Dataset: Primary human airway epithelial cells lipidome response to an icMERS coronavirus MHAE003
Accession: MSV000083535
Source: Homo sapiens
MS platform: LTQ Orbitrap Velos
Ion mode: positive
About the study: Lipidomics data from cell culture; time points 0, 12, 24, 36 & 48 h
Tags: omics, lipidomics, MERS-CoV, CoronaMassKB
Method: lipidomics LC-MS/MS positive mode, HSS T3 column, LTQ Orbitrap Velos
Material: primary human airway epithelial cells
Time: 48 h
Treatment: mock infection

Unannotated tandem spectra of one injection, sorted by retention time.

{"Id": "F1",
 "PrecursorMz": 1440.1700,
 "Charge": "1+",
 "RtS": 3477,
 "mz": [718.881, 720.053, 720.860, 721.839, 734.873, 904.052],
 "intensity": [74, 91, 1000, 130, 151, 73]}

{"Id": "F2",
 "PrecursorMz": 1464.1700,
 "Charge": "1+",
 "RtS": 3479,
 "mz": [718.784, 719.803, 720.816, 734.831, 744.792, 745.779, 758.780, 903.947, 927.909, 1405.482],
 "intensity": [98, 82, 1000, 121, 779, 99, 145, 50, 99, 51]}

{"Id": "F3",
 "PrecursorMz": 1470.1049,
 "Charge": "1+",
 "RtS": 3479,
 "mz": [125.001, 184.073, 185.077, 186.077, 260.917, 832.265, 843.413, 1159.985, 1262.605, 1297.925],
 "intensity": [38, 1000, 151, 116, 37, 39, 32, 45, 33, 77]}

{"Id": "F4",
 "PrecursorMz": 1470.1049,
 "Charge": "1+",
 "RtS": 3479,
 "mz": [603.786, 721.851, 722.973, 723.918, 726.780, 744.180, 744.912, 747.945, 748.916, 967.090],
 "intensity": [1000, 137, 97, 78, 515, 80, 703, 123, 102, 186]}

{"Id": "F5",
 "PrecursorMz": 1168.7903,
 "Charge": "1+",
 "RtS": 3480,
 "mz": [425.431, 496.551, 608.542, 682.932, 786.957, 845.077, 960.185, 1007.015, 1090.117, 1151.162],
 "intensity": [224, 277, 157, 1000, 173, 392, 181, 408, 326, 547]}

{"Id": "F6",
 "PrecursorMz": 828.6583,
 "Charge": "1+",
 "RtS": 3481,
 "mz": [184.068, 587.806, 629.868, 643.792, 687.780, 741.739, 768.933, 769.985, 770.772, 810.971],
 "intensity": [272, 88, 134, 1000, 273, 78, 67, 207, 991, 329]}

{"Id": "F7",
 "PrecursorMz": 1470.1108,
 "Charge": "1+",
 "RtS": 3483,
 "mz": [603.832, 604.724, 605.766, 726.715, 727.774, 728.850, 744.985, 745.946, 746.912, 969.276],
 "intensity": [712, 1000, 507, 139, 434, 296, 573, 641, 417, 194]}

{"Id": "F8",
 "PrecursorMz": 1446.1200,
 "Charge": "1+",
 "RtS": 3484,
 "mz": [603.886, 629.116, 629.754, 630.715, 676.727, 720.977, 768.793, 770.211, 770.839, 992.937],
 "intensity": [66, 120, 1000, 64, 144, 83, 58, 135, 660, 121]}

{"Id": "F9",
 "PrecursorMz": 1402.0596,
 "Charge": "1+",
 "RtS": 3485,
 "mz": [363.443, 364.375, 535.777, 585.729, 675.859, 676.769, 708.803, 726.747, 899.037, 949.101],
 "intensity": [104, 278, 34, 84, 44, 310, 64, 1000, 122, 141]}

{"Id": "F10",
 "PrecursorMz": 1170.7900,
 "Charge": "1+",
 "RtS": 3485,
 "mz": [438.147, 683.988, 684.957, 838.492, 845.950, 846.874, 1009.211, 1010.009, 1147.296, 1153.313],
 "intensity": [406, 528, 539, 259, 288, 404, 1000, 210, 207, 412]}

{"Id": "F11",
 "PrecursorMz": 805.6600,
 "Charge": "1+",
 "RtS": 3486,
 "mz": [184.069, 606.805, 620.866, 663.923, 664.863, 720.939, 746.976, 787.999],
 "intensity": [39, 48, 100, 90, 1000, 30, 34, 127]}

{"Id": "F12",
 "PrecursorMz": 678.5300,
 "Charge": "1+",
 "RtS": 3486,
 "mz": [184.073, 266.285, 267.290, 313.273, 314.276, 315.279, 364.259, 365.265, 366.265, 613.229],
 "intensity": [373, 65, 70, 640, 1000, 555, 87, 96, 71, 60]}

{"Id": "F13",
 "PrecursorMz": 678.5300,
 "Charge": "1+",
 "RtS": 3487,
 "mz": [364.426, 365.448, 366.429, 659.782, 660.867, 661.763],
 "intensity": [620, 1000, 634, 52, 420, 37]}

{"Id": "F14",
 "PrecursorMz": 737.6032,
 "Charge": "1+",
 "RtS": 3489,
 "mz": [184.218, 198.217, 316.297, 481.553, 540.626, 662.782, 705.891],
 "intensity": [57, 124, 92, 1000, 387, 765, 33]}

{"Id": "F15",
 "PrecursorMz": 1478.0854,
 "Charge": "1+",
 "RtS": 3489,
 "mz": [364.434, 726.781, 732.953, 734.024, 734.922, 744.915, 746.967, 752.826, 760.869, 975.117],
 "intensity": [134, 546, 222, 178, 220, 246, 320, 1000, 134, 301]}

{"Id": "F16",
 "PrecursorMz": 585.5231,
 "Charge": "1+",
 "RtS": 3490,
 "mz": [441.729, 474.489, 494.730, 512.767, 525.796, 529.624, 530.573, 550.724, 567.781, 568.764],
 "intensity": [64, 66, 114, 79, 57, 121, 755, 80, 361, 1000]}

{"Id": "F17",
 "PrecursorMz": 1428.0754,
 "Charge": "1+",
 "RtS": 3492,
 "mz": [363.381, 364.412, 390.452, 561.781, 702.701, 726.700, 752.807, 925.036, 949.107, 975.049],
 "intensity": [103, 386, 146, 133, 679, 1000, 116, 247, 137, 120]}

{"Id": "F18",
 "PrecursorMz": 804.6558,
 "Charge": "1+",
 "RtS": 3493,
 "mz": [184.230, 453.516, 500.538, 605.836, 619.915, 663.766, 745.810, 746.829, 761.826, 786.790],
 "intensity": [190, 58, 63, 122, 265, 1000, 83, 64, 77, 249]}

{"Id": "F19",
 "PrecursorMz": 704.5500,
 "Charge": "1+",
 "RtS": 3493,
 "mz": [184.073, 313.273, 314.276, 315.279, 339.289, 340.292, 341.295, 364.260, 365.264, 366.266],
 "intensity": [354, 317, 455, 251, 578, 1000, 663, 105, 146, 81]}

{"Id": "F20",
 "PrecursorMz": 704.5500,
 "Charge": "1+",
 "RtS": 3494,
 "mz": [313.348, 339.415, 364.418, 365.417, 366.420, 390.450, 391.429, 392.434, 685.771, 686.796],
 "intensity": [53, 147, 757, 1000, 448, 323, 492, 258, 253, 347]}

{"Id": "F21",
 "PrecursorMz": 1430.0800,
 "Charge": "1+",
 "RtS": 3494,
 "mz": [363.447, 702.953, 703.797, 704.857, 726.987, 727.863, 728.888, 752.894, 926.192, 951.106],
 "intensity": [133, 283, 504, 335, 467, 1000, 601, 121, 200, 161]}

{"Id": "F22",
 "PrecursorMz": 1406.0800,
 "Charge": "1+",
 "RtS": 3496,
 "mz": [390.423, 561.815, 562.840, 702.195, 702.858, 703.803, 704.889, 925.156, 926.085, 927.157],
 "intensity": [119, 94, 83, 127, 604, 1000, 544, 78, 199, 283]}

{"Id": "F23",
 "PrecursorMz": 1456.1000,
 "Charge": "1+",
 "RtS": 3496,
 "mz": [390.455, 391.381, 702.875, 703.784, 704.782, 752.760, 753.803, 754.848, 952.172, 977.125],
 "intensity": [407, 197, 373, 325, 214, 514, 1000, 584, 110, 139]}

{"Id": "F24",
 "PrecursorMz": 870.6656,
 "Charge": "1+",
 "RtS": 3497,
 "mz": [184.080, 479.423, 505.732, 506.588, 615.902, 684.976, 685.901, 812.925, 853.111],
 "intensity": [42, 36, 33, 34, 114, 32, 1000, 247, 51]}

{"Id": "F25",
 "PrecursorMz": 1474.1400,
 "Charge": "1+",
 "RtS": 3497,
 "mz": [629.810, 630.773, 631.848, 702.845, 703.779, 704.785, 770.875, 771.929, 772.840, 995.282],
 "intensity": [780, 1000, 465, 134, 85, 82, 347, 696, 499, 109]}

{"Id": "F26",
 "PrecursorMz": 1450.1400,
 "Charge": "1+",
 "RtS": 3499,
 "mz": [606.926, 704.960, 707.104, 718.846, 745.950, 746.897, 747.770, 748.849, 971.297, 1325.340],
 "intensity": [356, 371, 617, 432, 288, 695, 786, 1000, 278, 273]}

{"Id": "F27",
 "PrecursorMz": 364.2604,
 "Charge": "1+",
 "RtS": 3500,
 "mz": [266.433, 267.053],
 "intensity": [1000, 129]}

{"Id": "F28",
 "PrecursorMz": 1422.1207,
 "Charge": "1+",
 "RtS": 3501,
 "mz": [577.682, 578.913, 579.712, 679.101, 702.653, 703.817, 720.827, 812.538, 838.866, 1404.168],
 "intensity": [783, 721, 577, 316, 610, 349, 958, 246, 1000, 246]}

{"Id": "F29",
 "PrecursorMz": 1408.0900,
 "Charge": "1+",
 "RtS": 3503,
 "mz": [364.377, 366.412, 562.870, 702.775, 703.767, 704.798, 705.860, 706.883, 927.144, 928.178],
 "intensity": [232, 227, 168, 356, 585, 1000, 504, 306, 212, 228]}

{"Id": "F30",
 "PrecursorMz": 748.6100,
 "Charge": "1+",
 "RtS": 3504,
 "mz": [184.198, 185.135, 186.142],
 "intensity": [1000, 364, 115]}

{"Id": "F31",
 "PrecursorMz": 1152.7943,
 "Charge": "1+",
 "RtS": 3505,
 "mz": [498.509, 546.719, 604.604, 648.865, 666.902, 669.235, 829.059, 991.033, 1095.379, 1117.223],
 "intensity": [162, 88, 82, 98, 1000, 100, 401, 648, 92, 155]}

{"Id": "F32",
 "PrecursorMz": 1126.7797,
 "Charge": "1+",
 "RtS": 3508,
 "mz": [487.404, 640.953, 761.725, 786.857, 803.042, 928.319, 965.044, 1010.953, 1068.218, 1109.115],
 "intensity": [582, 623, 251, 484, 1000, 228, 821, 199, 276, 412]}

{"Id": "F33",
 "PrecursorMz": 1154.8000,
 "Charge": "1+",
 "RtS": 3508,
 "mz": [283.339, 650.876, 668.960, 701.000, 829.182, 963.084, 991.783, 993.032, 1137.030, 1138.015],
 "intensity": [244, 138, 1000, 139, 380, 254, 181, 270, 602, 155]}

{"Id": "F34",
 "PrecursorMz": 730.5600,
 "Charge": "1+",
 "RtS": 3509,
 "mz": [95.086, 184.073, 292.299, 293.303, 339.290, 340.293, 341.295, 390.277, 391.280, 392.284],
 "intensity": [60, 270, 54, 66, 604, 1000, 572, 101, 145, 84]}

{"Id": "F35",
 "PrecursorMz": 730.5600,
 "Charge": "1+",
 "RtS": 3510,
 "mz": [390.432, 391.428, 392.410, 711.807, 712.797],
 "intensity": [780, 1000, 297, 289, 167]}

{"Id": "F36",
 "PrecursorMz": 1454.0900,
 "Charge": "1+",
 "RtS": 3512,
 "mz": [363.431, 364.404, 390.365, 611.782, 702.781, 734.768, 751.972, 752.800, 951.162, 975.148],
 "intensity": [91, 158, 330, 104, 255, 68, 68, 1000, 158, 146]}

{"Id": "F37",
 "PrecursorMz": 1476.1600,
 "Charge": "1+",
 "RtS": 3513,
 "mz": [629.772, 630.881, 631.825, 632.809, 704.789, 746.837, 771.907, 772.853, 773.923, 774.846],
 "intensity": [241, 1000, 679, 405, 287, 190, 529, 809, 521, 771]}

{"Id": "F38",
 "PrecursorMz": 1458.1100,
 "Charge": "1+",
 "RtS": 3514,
 "mz": [390.479, 587.788, 588.852, 589.763, 728.816, 729.827, 730.824, 977.132, 978.475, 979.216],
 "intensity": [422, 135, 157, 98, 804, 1000, 613, 96, 289, 209]}

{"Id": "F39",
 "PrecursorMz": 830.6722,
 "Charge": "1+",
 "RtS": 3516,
 "mz": [184.155, 575.713, 645.777, 668.946, 689.766, 770.952, 771.866, 772.888, 798.966, 812.949],
 "intensity": [152, 84, 352, 51, 1000, 44, 60, 232, 115, 186]}

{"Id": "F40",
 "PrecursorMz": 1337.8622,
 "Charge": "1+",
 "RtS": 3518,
 "mz": [566.865, 769.097, 771.036, 771.882, 772.921, 828.941, 956.841, 971.812, 1047.272, 1320.332],
 "intensity": [276, 312, 555, 704, 1000, 185, 199, 245, 333, 310]}

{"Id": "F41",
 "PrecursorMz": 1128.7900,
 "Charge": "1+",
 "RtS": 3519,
 "mz": [499.524, 503.801, 625.098, 642.849, 804.930, 819.094, 903.328, 1003.740, 1069.576, 1112.310],
 "intensity": [453, 225, 207, 838, 1000, 220, 266, 291, 220, 290]}

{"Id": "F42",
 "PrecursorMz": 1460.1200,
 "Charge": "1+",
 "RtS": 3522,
 "mz": [390.473, 591.804, 618.055, 728.932, 729.786, 730.888, 731.821, 732.898, 979.262, 981.213],
 "intensity": [362, 274, 191, 212, 1000, 778, 746, 233, 206, 194]}

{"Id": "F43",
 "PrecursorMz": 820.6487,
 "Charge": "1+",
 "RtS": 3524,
 "mz": [104.107, 184.073, 255.231, 283.263, 311.294, 820.638],
 "intensity": [72, 1000, 458, 680, 453, 61]}

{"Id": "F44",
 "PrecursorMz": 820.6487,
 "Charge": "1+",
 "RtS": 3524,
 "mz": [184.188, 284.308, 635.854, 679.802, 761.013, 761.862, 762.935, 777.832, 802.898, 803.853],
 "intensity": [552, 128, 729, 968, 127, 154, 368, 191, 1000, 186]}

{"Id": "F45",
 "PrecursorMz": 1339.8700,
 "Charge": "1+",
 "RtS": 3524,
 "mz": [772.776, 773.822, 774.912, 865.991, 935.413, 1049.184, 1289.024, 1296.141, 1304.660, 1308.250],
 "intensity": [1000, 462, 145, 95, 104, 82, 92, 201, 96, 119]}

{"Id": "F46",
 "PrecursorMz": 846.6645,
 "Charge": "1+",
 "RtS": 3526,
 "mz": [104.107, 184.073, 283.263, 313.760, 661.607, 816.851, 846.659],
 "intensity": [460, 1000, 44, 31, 75, 35, 192]}

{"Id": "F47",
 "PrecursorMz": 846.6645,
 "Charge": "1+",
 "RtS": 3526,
 "mz": [184.193, 659.894, 660.823, 661.840, 705.903, 787.845, 788.927, 828.886],
 "intensity": [59, 153, 152, 1000, 63, 73, 265, 86]}

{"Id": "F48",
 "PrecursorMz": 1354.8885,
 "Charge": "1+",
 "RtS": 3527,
 "mz": [566.924, 746.892, 747.748, 770.900, 786.984, 787.842, 788.830, 789.877, 1178.275, 1336.423],
 "intensity": [77, 483, 365, 251, 174, 136, 1000, 388, 111, 107]}

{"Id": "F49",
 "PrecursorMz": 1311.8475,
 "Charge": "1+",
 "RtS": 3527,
 "mz": [375.344, 567.015, 568.934, 746.942, 772.033, 772.995, 774.038, 928.965, 1294.754, 1298.313],
 "intensity": [90, 143, 91, 1000, 84, 136, 71, 73, 85, 138]}

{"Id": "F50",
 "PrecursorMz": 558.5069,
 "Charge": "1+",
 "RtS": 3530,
 "mz": [314.236, 440.675, 441.716, 523.671, 524.553, 539.640, 540.773, 541.643],
 "intensity": [42, 42, 114, 1000, 50, 157, 183, 779]}

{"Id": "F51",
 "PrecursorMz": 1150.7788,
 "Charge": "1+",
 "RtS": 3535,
 "mz": [470.045, 543.026, 664.998, 803.052, 881.220, 967.988, 989.160, 1064.552, 1077.435, 1133.478],
 "intensity": [246, 166, 1000, 280, 198, 238, 242, 153, 176, 147]}

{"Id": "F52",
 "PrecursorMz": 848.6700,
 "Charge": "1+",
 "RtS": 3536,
 "mz": [184.083, 262.307, 662.067, 663.968, 665.828, 788.885, 789.855, 790.903, 829.906, 830.978],
 "intensity": [860, 208, 138, 355, 293, 395, 838, 934, 196, 1000]}

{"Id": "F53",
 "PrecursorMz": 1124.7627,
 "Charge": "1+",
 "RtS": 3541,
 "mz": [522.646, 524.600, 538.505, 590.961, 638.962, 768.852, 835.716, 975.373, 1077.761, 1107.156],
 "intensity": [635, 181, 527, 266, 343, 201, 193, 161, 371, 1000]}

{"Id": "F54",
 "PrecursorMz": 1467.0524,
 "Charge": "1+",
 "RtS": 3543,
 "mz": [719.823, 720.850, 721.734, 734.998, 745.841, 746.790, 747.930, 760.990, 789.057, 1394.539],
 "intensity": [130, 519, 148, 263, 141, 1000, 254, 228, 185, 172]}

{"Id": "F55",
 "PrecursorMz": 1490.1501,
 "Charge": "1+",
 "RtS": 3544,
 "mz": [579.826, 629.815, 744.891, 746.913, 762.925, 770.972, 773.002, 789.004, 941.733, 956.055],
 "intensity": [233, 190, 514, 1000, 202, 388, 211, 725, 217, 170]}

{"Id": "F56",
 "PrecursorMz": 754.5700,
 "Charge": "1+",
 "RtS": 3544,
 "mz": [390.464, 391.376, 392.455, 393.470, 613.806, 736.843],
 "intensity": [1000, 77, 40, 37, 42, 180]}

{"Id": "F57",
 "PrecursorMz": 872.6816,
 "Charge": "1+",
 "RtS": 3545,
 "mz": [184.178, 606.834, 686.994, 687.888, 688.706, 812.869, 814.017, 814.945, 854.909],
 "intensity": [107, 48, 151, 1000, 32, 45, 84, 412, 132]}

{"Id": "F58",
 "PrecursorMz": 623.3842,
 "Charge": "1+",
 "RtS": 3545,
 "mz": [343.073, 399.136, 455.198, 511.260, 567.321],
 "intensity": [63, 325, 833, 1000, 49]}

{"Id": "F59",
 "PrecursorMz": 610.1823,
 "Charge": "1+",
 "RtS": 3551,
 "mz": [149.045, 221.084, 239.095, 281.051, 285.009, 299.062, 355.070, 400.984, 415.036, 418.995],
 "intensity": [176, 279, 179, 136, 370, 252, 1000, 109, 99, 94]}

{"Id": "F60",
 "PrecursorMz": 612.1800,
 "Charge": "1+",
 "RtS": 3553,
 "mz": [149.045, 221.084, 239.094, 285.009, 287.006, 299.061, 301.058, 355.069, 356.070, 357.067],
 "intensity": [264, 318, 198, 354, 279, 216, 177, 595, 403, 1000]}

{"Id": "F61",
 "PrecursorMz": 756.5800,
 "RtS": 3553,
 "mz": [146.982, 184.073, 248.961, 365.305, 366.308, 367.311, 391.280, 392.285, 690.578, 733.156],
 "intensity": [64, 933, 53, 702, 1000, 623, 131, 92, 52, 61]}

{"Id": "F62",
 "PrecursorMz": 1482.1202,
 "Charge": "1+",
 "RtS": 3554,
 "mz": [390.442, 613.936, 614.867, 728.825, 729.798, 754.189, 754.891, 755.916, 977.215, 978.219],
 "intensity": [509, 247, 159, 588, 428, 116, 666, 1000, 240, 370]}

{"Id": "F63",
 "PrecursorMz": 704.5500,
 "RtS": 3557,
 "mz": [184.111, 364.425, 365.426, 366.421, 390.453, 391.462, 563.752, 685.816, 686.815],
 "intensity": [91, 792, 970, 454, 49, 67, 1000, 197, 334]}

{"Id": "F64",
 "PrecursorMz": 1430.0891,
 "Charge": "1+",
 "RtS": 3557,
 "mz": [364.414, 365.441, 561.789, 587.791, 684.950, 702.742, 728.690, 729.324, 789.968, 951.142],
 "intensity": [217, 139, 53, 85, 64, 665, 1000, 51, 61, 267]}

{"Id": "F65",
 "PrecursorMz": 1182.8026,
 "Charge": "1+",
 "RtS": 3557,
 "mz": [696.968, 791.875, 813.957, 859.071, 967.383, 1021.084, 1032.796, 1124.599, 1138.572, 1141.552],
 "intensity": [1000, 345, 413, 329, 381, 501, 344, 263, 388, 241]}

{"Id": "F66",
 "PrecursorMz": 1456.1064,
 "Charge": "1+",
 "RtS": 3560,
 "mz": [364.451, 365.446, 587.825, 728.880, 729.820, 754.810, 755.926, 951.058, 952.139, 978.179],
 "intensity": [195, 156, 165, 920, 1000, 99, 130, 125, 129, 181]}

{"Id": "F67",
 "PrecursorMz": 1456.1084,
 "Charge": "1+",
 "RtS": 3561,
 "mz": [364.359, 390.419, 587.833, 702.747, 728.723, 754.175, 754.847, 951.077, 976.997, 979.167],
 "intensity": [141, 121, 162, 53, 1000, 34, 90, 84, 106, 37]}

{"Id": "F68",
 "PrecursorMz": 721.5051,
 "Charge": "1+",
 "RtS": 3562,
 "mz": [184.208, 185.193, 579.802, 580.833, 581.867, 607.722, 663.759, 664.894, 703.944, 705.819],
 "intensity": [1000, 292, 81, 577, 369, 108, 935, 111, 68, 174]}

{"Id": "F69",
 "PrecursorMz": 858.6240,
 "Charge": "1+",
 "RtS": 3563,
 "mz": [195.226, 196.248, 197.180, 246.181, 673.870],
 "intensity": [110, 1000, 55, 106, 327]}

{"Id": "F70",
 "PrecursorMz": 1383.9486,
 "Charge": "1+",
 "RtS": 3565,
 "mz": [279.736, 306.722, 755.731, 776.274, 788.809, 892.414, 946.494, 986.740, 1123.158, 1183.005],
 "intensity": [432, 450, 936, 437, 451, 1000, 694, 427, 616, 781]}

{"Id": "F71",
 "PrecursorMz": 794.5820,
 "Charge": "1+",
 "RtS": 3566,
 "mz": [609.878, 611.808, 615.122, 653.936, 664.783, 717.772, 735.839, 750.845, 751.763, 776.987],
 "intensity": [97, 33, 34, 237, 49, 38, 1000, 42, 308, 38]}

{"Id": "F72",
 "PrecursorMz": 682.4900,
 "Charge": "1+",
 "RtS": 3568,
 "mz": [184.114, 307.365, 374.677, 547.739, 559.894, 610.763, 622.460, 624.969, 664.675, 665.681],
 "intensity": [190, 220, 134, 159, 188, 144, 190, 190, 840, 1000]}

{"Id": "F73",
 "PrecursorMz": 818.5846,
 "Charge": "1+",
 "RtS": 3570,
 "mz": [184.158, 186.205, 607.700, 631.876, 633.818, 663.680, 664.285, 677.966, 759.890, 775.856],
 "intensity": [159, 39, 34, 40, 1000, 982, 31, 50, 37, 33]}

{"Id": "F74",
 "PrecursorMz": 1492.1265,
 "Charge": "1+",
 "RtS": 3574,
 "mz": [605.750, 606.794, 607.783, 746.812, 747.822, 748.828],
 "intensity": [631, 1000, 418, 418, 601, 302]}

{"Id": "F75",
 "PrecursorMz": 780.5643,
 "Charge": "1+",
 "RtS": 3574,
 "mz": [388.460, 392.472, 418.492, 420.489, 639.827, 663.691, 665.672, 744.038, 761.996, 762.917],
 "intensity": [76, 189, 157, 144, 1000, 99, 75, 54, 126, 201]}

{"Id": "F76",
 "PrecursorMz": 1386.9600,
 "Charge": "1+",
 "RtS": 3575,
 "mz": [360.735, 376.716, 432.327, 860.940, 975.740, 1021.370, 1171.026, 1322.411, 1367.579, 1370.450],
 "intensity": [240, 451, 249, 448, 1000, 259, 260, 250, 335, 245]}

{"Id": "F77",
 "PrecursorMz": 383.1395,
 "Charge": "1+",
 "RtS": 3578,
 "mz": [327.201, 327.848],
 "intensity": [1000, 103]}

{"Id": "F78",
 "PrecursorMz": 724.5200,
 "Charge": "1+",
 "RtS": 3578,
 "mz": [184.168, 364.327, 414.437, 471.303, 600.899, 663.724, 664.713, 665.820, 681.648, 706.790],
 "intensity": [109, 242, 132, 69, 127, 432, 880, 938, 1000, 127]}

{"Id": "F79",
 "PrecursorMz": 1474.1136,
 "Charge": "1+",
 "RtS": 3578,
 "mz": [364.354, 392.457, 587.814, 605.778, 728.777, 746.732, 969.135, 994.948, 997.211],
 "intensity": [32, 45, 52, 1000, 388, 550, 62, 35, 55]}

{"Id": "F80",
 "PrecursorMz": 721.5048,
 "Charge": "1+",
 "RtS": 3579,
 "mz": [425.263, 486.922, 507.276, 580.775, 605.144, 607.495, 628.129, 634.692, 663.913, 665.195],
 "intensity": [250, 234, 344, 374, 244, 493, 349, 313, 1000, 458]}

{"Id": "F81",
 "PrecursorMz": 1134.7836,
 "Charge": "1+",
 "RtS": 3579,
 "mz": [612.596, 630.028, 630.910, 631.997, 746.002, 810.968, 868.820, 973.098, 988.472, 1117.154],
 "intensity": [471, 1000, 750, 586, 662, 533, 805, 679, 476, 662]}

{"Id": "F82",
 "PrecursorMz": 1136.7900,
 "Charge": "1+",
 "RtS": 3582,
 "mz": [343.366, 522.323, 664.547, 678.391, 843.986, 910.036, 953.622, 957.459, 1015.044, 1119.097],
 "intensity": [308, 264, 309, 800, 356, 336, 350, 309, 388, 1000]}

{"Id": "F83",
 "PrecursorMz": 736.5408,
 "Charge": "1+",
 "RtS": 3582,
 "mz": [184.073, 185.077, 266.284, 292.300, 327.074, 495.272, 496.251, 551.324, 552.328, 607.385],
 "intensity": [821, 199, 1000, 625, 73, 59, 63, 185, 72, 92]}

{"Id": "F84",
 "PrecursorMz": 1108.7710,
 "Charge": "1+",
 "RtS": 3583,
 "mz": [479.864, 602.881, 605.050, 622.892, 708.211, 846.397, 887.245, 890.023, 929.537, 946.917],
 "intensity": [228, 303, 409, 1000, 222, 398, 214, 247, 231, 261]}

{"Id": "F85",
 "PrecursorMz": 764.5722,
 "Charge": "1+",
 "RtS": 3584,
 "mz": [184.182, 579.741, 584.823, 586.796, 602.900, 608.719, 663.642, 664.740, 665.643, 745.942],
 "intensity": [963, 585, 659, 94, 186, 75, 569, 582, 1000, 136]}

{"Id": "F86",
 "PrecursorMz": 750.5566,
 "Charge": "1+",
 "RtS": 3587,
 "mz": [562.986, 607.819, 608.767, 609.839, 610.674, 626.908, 663.698, 689.382, 691.833, 707.829],
 "intensity": [49, 277, 377, 683, 79, 117, 1000, 58, 60, 530]}

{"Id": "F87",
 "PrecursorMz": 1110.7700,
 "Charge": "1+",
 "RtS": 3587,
 "mz": [421.432, 458.795, 498.694, 515.966, 700.891, 909.203, 955.681, 979.325, 1046.321, 1093.220],
 "intensity": [383, 477, 317, 285, 361, 423, 391, 595, 281, 1000]}

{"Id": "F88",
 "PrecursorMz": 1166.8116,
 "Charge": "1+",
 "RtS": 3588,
 "mz": [283.265, 680.910, 797.922, 824.950, 843.160, 896.954, 907.770, 1005.128, 1090.810, 1159.904],
 "intensity": [176, 1000, 371, 177, 191, 192, 227, 396, 163, 178]}

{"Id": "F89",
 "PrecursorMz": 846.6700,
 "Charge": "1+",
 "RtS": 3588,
 "mz": [184.184, 507.750, 590.789, 591.839, 659.917, 660.823, 661.812, 662.499, 788.942, 829.056],
 "intensity": [65, 33, 34, 107, 73, 92, 1000, 43, 174, 70]}

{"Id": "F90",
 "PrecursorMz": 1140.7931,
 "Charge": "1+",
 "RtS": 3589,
 "mz": [437.745, 654.871, 799.097, 817.007, 850.046, 858.537, 979.178, 1025.174, 1060.601, 1123.280],
 "intensity": [134, 673, 168, 127, 223, 131, 613, 159, 231, 1000]}

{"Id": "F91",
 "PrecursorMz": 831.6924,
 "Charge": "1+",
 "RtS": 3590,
 "mz": [184.114, 773.902, 813.901],
 "intensity": [1000, 56, 118]}

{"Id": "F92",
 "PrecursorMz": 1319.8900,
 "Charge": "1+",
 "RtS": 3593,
 "mz": [612.881, 631.017, 717.834, 743.143, 871.639, 905.148, 954.871, 1079.006, 1116.937, 1301.444],
 "intensity": [550, 315, 292, 347, 329, 372, 315, 697, 1000, 567]}

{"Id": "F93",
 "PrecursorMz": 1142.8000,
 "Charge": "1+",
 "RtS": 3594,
 "mz": [311.325, 538.542, 639.007, 656.773, 773.978, 810.747, 818.971, 877.978, 981.024, 1124.876],
 "intensity": [465, 450, 716, 1000, 676, 585, 834, 387, 652, 854]}

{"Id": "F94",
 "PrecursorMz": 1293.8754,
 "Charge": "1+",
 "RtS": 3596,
 "mz": [737.643, 856.891, 859.111, 906.078, 1051.384, 1223.895, 1244.915, 1262.464, 1277.323, 1278.327],
 "intensity": [354, 255, 314, 1000, 274, 478, 607, 268, 323, 348]}

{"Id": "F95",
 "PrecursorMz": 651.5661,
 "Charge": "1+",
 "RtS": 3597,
 "mz": [340.756, 593.833, 595.693, 601.048, 615.743, 616.884, 619.839, 633.065, 633.835, 634.867],
 "intensity": [54, 180, 136, 67, 160, 100, 71, 283, 1000, 127]}

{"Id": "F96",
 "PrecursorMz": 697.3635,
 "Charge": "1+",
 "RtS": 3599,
 "mz": [323.387, 340.148, 678.349, 679.117, 680.438],
 "intensity": [1000, 258, 36, 73, 926]}

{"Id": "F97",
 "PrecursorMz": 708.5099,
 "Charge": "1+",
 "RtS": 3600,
 "mz": [184.073, 439.203, 495.265, 551.328, 607.390, 663.453],
 "intensity": [156, 56, 625, 1000, 654, 138]}

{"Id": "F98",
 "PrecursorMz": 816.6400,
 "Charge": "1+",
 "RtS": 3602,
 "mz": [184.112, 185.098, 186.138, 631.852],
 "intensity": [1000, 268, 76, 209]}

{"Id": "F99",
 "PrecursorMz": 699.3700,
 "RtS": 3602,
 "mz": [323.381, 340.119, 341.143, 342.097, 680.478, 681.658, 682.551],
 "intensity": [649, 113, 55, 193, 53, 358, 1000]}

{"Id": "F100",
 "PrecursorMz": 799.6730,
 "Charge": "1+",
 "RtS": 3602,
 "mz": [184.220, 185.216, 658.168, 658.846, 781.961],
 "intensity": [1000, 46, 32, 278, 233]}

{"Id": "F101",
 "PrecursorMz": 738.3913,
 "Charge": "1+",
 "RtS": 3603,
 "mz": [95.086, 97.101, 120.966, 164.008, 266.284, 267.287, 268.291, 292.300, 293.302, 495.266],
 "intensity": [57, 40, 117, 81, 1000, 820, 81, 81, 55, 40]}

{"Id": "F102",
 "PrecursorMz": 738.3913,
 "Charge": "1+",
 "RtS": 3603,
 "mz": [292.718, 482.713, 597.872, 615.838, 663.787, 693.691, 694.800, 695.751, 719.949, 720.934],
 "intensity": [43, 38, 33, 44, 310, 48, 122, 1000, 34, 101]}

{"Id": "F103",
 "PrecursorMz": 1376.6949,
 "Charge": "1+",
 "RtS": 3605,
 "mz": [888.029, 1010.108, 1011.210, 1019.304, 1089.455, 1129.233, 1214.552, 1269.562, 1316.411, 1358.349],
 "intensity": [439, 716, 1000, 425, 474, 357, 572, 371, 379, 836]}

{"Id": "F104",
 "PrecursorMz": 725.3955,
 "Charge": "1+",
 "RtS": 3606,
 "mz": [364.426, 390.466, 585.719, 608.900, 609.920, 627.949, 669.864, 682.807, 707.839, 708.811],
 "intensity": [1000, 383, 37, 230, 67, 52, 46, 116, 103, 331]}

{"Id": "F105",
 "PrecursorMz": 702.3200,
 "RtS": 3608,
 "mz": [311.258, 313.273, 339.289, 364.260, 702.320],
 "intensity": [48, 67, 1000, 164, 264]}

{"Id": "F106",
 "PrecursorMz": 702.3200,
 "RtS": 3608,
 "mz": [364.435, 365.310, 390.457, 392.479, 684.740],
 "intensity": [1000, 38, 70, 71, 231]}

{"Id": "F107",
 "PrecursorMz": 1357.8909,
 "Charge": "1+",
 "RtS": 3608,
 "mz": [775.230, 789.130, 790.003, 800.703, 831.008, 872.050, 1028.983, 1136.891, 1155.337, 1266.465],
 "intensity": [374, 1000, 895, 357, 586, 472, 402, 519, 846, 387]}

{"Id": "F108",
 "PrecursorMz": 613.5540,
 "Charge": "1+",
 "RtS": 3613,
 "mz": [279.348, 468.703, 482.719, 496.710, 501.523, 510.728, 539.720, 557.508, 594.815, 595.761],
 "intensity": [968, 125, 124, 145, 182, 103, 105, 620, 752, 1000]}

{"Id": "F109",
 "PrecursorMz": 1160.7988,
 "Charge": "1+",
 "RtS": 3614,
 "mz": [585.057, 650.706, 674.870, 744.800, 935.389, 997.933, 999.072, 1062.774, 1099.388, 1143.256],
 "intensity": [294, 247, 1000, 196, 214, 224, 811, 352, 200, 271]}

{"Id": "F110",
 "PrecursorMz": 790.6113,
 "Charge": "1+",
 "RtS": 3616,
 "mz": [184.073, 185.077, 186.077],
 "intensity": [1000, 311, 254]}

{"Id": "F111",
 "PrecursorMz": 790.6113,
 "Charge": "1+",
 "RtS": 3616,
 "mz": [185.240, 186.187, 605.816, 606.826],
 "intensity": [61, 42, 111, 1000]}

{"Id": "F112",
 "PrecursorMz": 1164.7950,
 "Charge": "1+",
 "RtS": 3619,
 "mz": [249.189, 305.176, 445.109, 562.472, 574.710, 575.794, 888.339, 1003.028, 1116.147, 1147.800],
 "intensity": [267, 329, 314, 580, 504, 442, 316, 1000, 361, 347]}

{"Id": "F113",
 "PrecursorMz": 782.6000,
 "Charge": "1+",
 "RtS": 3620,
 "mz": [184.087, 390.393, 391.404, 392.417, 393.440, 599.717, 641.767, 723.712, 763.834, 764.825],
 "intensity": [46, 594, 1000, 692, 172, 76, 160, 426, 123, 313]}

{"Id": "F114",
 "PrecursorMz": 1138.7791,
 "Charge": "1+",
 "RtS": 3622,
 "mz": [514.344, 528.370, 579.620, 652.907, 852.361, 969.035, 1083.817, 1096.391, 1103.000, 1121.339],
 "intensity": [284, 209, 273, 272, 188, 183, 602, 559, 341, 1000]}

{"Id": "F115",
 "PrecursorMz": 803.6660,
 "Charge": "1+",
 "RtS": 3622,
 "mz": [184.094, 185.101, 662.795, 679.748, 680.774, 759.871, 760.751, 785.889],
 "intensity": [1000, 37, 85, 36, 32, 37, 485, 336]}

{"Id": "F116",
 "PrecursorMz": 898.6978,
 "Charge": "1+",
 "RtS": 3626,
 "mz": [603.862, 642.865, 643.868, 713.965, 838.023, 840.036, 840.910, 880.184, 881.043, 881.922],
 "intensity": [383, 220, 447, 822, 151, 158, 900, 188, 1000, 410]}

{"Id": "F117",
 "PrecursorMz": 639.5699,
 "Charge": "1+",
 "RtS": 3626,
 "mz": [467.738, 565.899, 581.824, 583.687, 591.907, 603.917, 604.861, 620.911, 621.844, 622.781],
 "intensity": [52, 59, 83, 263, 43, 85, 155, 171, 1000, 207]}

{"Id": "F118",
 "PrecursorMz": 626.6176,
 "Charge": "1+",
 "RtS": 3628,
 "mz": [248.211, 426.673, 566.610, 568.644, 569.637, 570.583, 591.740, 608.761, 609.704],
 "intensity": [35, 43, 37, 230, 41, 380, 50, 1000, 105]}
